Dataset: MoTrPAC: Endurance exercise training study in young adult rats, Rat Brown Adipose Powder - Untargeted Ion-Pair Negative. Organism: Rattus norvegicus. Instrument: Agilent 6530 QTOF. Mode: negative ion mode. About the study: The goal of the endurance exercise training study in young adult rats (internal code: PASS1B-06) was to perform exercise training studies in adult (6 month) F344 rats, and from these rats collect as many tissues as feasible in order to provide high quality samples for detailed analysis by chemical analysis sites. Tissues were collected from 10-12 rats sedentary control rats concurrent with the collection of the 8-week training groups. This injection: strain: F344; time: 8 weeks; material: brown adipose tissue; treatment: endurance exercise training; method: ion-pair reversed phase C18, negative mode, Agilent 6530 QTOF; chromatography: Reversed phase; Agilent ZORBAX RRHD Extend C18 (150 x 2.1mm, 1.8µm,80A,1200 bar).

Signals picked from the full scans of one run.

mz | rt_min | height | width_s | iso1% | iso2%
574.945 | 4.03 | 2.6e3 | 22 | - | -
318.977 | 4.04 | 2.2e3 | 16 | - | -
130.945 | 4.09 | 4.3e3 | 24 | - | -
244.014 | 4.09 | 2.0e3 | 7 | - | -
234.976 | 4.11 | 6.6e3 | 24 | 20 | -
141.017 | 4.14 | 4.9e3 | 23 | - | -
392.965 | 4.16 | 3.0e3 | 25 | - | -
556.971 | 4.16 | 2.9e3 | 23 | - | -
422.996 | 4.16 | 2.7e3 | 22 | - | -
340.995 | 4.16 | 2.4e3 | 10 | - | -
365.919 | 4.18 | 4.6e3 | 26 | - | -
299.006 | 4.18 | 4.2e3 | 23 | - | -
267.935 | 4.18 | 3.8e3 | 23 | - | -
529.924 | 4.18 | 3.5e3 | 10 | - | -
474.968 | 4.18 | 3.4e3 | 22 | - | -
158.939 | 4.19 | 1.0e4 | 22 | 16 | -
435.966 | 4.19 | 3.5e3 | 21 | - | -
429.949 | 4.19 | 3.2e3 | 22 | - | -
347.947 | 4.19 | 3.2e3 | 21 | - | -
364.087 | 4.19 | 2.6e3 | 8 | - | -
189.957 | 4.19 | 2.5e3 | 9 | - | -
498.982 | 4.19 | 2.3e3 | 21 | - | -
282.085 | 4.21 | 8.9e3 | 6 | 15 | -
447.922 | 4.21 | 4.1e3 | 23 | - | -
400.020 | 4.21 | 3.5e3 | 6 | - | -
236.972 | 4.21 | 3.5e3 | 27 | - | -
565.176 | 4.21 | 3.4e3 | 5 | - | -
249.978 | 4.23 | 3.2e3 | 25 | - | -
440.074 | 4.23 | 2.6e3 | 6 | - | -
132.030 | 4.26 | 7.8e3 | 9 | - | -
287.050 | 4.29 | 6.8e3 | 8 | 16 | -
320.987 | 4.29 | 4.7e3 | 5 | - | -
115.921 | 4.29 | 4.4e3 | 5 | - | -
442.069 | 4.29 | 2.1e3 | 8 | - | -
322.984 | 4.29 | 2.1e3 | 5 | - | -
200.973 | 4.29 | 2.1e3 | 8 | - | -
231.956 | 4.31 | 7.4e3 | 7 | - | -
436.052 | 4.31 | 5.9e3 | 6 | - | -
317.980 | 4.31 | 5.8e3 | 6 | - | -
303.015 | 4.31 | 3.8e3 | 9 | - | -
